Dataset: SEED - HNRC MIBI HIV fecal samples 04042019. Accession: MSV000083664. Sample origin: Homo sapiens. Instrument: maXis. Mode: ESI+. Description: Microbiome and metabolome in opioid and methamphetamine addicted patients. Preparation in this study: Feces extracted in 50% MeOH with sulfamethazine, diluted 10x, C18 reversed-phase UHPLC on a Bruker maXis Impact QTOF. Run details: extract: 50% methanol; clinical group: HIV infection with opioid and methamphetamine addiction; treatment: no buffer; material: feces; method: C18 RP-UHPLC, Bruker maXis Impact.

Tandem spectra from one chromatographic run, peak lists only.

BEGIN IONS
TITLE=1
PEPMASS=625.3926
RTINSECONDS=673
158.9624 1
216.9218 4
226.9514 6
331.9546 3
353.9603 3
393.9689 2
413.9821 3
415.9684 2
455.9858 2
457.9830 1
475.9960 6
477.9907 4
478.9875 2
540.0067 14
558.0148 4
622.0275 100
623.0317 24
625.3895 22
END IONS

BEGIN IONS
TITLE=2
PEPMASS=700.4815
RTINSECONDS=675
158.9648 16
216.9189 6
226.9528 40
700.4837 100
END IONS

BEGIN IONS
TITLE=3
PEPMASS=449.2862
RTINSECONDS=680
242.9372 5
449.2880 100
END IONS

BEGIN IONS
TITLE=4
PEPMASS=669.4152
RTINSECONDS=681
90.9780 4
158.9640 6
226.9498 18
559.5331 6
669.4183 100
END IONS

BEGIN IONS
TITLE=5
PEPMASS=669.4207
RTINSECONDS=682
90.9760 4
158.9630 14
217.0456 4
226.9497 20
559.5117 4
667.5552 4
669.4213 100
END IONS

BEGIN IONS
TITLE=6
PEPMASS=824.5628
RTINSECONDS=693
158.9625 7
216.9225 7
226.9529 11
714.4517 4
757.4656 5
822.0873 4
824.5612 100
END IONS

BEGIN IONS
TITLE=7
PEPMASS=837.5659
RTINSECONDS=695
226.9527 10
362.9225 7
802.5522 4
803.5610 3
837.5709 100
END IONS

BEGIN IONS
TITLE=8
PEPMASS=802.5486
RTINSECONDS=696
200.9494 4
226.9515 7
802.5493 100
END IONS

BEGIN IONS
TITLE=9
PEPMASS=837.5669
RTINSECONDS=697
158.9635 4
226.9518 7
362.9271 5
802.5457 11
803.0530 5
803.5515 5
837.5732 100
END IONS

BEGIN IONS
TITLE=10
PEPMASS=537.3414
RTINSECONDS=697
158.9627 3
281.2961 6
282.2782 27
283.2824 6
299.3046 7
535.3293 3
537.3388 100
END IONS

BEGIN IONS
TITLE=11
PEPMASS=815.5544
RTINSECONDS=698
226.9457 2
781.0237 4
815.5554 100
END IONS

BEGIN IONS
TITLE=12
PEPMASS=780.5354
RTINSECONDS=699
158.9632 2
713.4401 4
780.5337 100
END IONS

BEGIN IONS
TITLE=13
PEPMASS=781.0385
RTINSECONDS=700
713.4462 3
715.4545 2
781.0376 100
END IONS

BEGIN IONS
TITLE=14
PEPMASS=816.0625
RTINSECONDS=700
158.9620 5
780.5341 13
781.0484 8
816.0583 100
END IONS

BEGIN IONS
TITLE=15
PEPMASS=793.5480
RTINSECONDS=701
121.0651 1
625.3968 2
713.4520 2
758.5259 2
759.0312 2
793.5450 100
END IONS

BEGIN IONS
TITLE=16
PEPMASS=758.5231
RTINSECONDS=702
757.4714 17
758.5216 100
END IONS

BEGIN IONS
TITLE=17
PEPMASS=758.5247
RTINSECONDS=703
216.9191 2
226.9525 1
758.5229 100
END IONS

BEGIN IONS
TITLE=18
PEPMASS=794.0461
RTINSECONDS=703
218.9196 2
758.5257 5
759.0156 5
759.5225 4
794.0461 100
END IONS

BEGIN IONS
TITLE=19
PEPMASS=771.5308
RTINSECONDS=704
226.9515 3
771.5317 100
END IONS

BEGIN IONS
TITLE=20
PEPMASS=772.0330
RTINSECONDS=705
165.0944 1
277.2154 1
581.3561 1
625.3907 2
626.3937 1
736.4963 2
770.3720 1
772.0322 100
END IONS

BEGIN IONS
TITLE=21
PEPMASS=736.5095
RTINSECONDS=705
226.9510 8
581.3642 3
669.4180 4
736.5093 100
END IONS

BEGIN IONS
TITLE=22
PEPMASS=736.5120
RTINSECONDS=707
226.9509 3
233.1898 1
537.3407 1
581.3723 1
625.3932 2
669.4082 2
734.0271 1
736.5106 100
END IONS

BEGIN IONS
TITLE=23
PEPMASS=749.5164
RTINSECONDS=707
626.3979 2
749.5182 100
END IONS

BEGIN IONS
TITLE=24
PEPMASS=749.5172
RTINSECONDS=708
669.4194 2
749.5168 100
END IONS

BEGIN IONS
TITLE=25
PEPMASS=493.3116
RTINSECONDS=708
90.9749 4
493.3130 100
END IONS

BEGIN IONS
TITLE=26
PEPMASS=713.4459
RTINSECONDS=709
626.3976 7
713.4442 100
END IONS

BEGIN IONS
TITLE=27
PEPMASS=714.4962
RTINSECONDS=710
271.1487 1
537.3412 1
581.3745 1
625.3964 1
714.4962 100
END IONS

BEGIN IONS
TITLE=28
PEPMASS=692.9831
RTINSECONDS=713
216.9229 6
226.9518 5
581.3619 4
625.3975 4
691.4620 6
692.9849 100
END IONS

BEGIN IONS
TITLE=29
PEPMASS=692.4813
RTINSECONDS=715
64.9784 1
90.9746 3
158.9637 5
184.8889 2
216.9212 4
226.9501 6
252.9678 2
287.1445 1
493.3196 1
537.3328 3
538.3309 1
559.5311 1
581.3667 3
625.3939 3
626.3985 1
636.4156 1
669.4229 2
692.4835 100
END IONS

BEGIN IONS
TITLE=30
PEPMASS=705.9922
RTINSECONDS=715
158.9625 1
200.9529 2
216.9199 3
226.9523 11
294.9352 2
537.3436 2
625.3870 3
626.3882 1
705.9929 100
END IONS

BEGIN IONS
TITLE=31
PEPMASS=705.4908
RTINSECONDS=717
90.9751 1
158.9649 1
216.9281 2
226.9519 6
277.2194 1
336.9973 1
362.9269 1
581.3657 1
625.3889 1
640.0096 1
669.4337 1
705.4897 100
END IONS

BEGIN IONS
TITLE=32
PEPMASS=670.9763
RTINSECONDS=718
158.9650 4
216.9245 3
226.9497 8
669.3455 3
669.4198 77
670.9735 100
END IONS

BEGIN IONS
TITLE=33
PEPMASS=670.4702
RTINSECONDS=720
158.9648 8
226.9492 12
625.3865 3
670.4719 100
END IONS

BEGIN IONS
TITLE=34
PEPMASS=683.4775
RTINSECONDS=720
158.9604 6
184.8851 4
216.9230 9
218.9199 6
226.9512 9
581.3578 4
608.2387 4
683.4785 100
END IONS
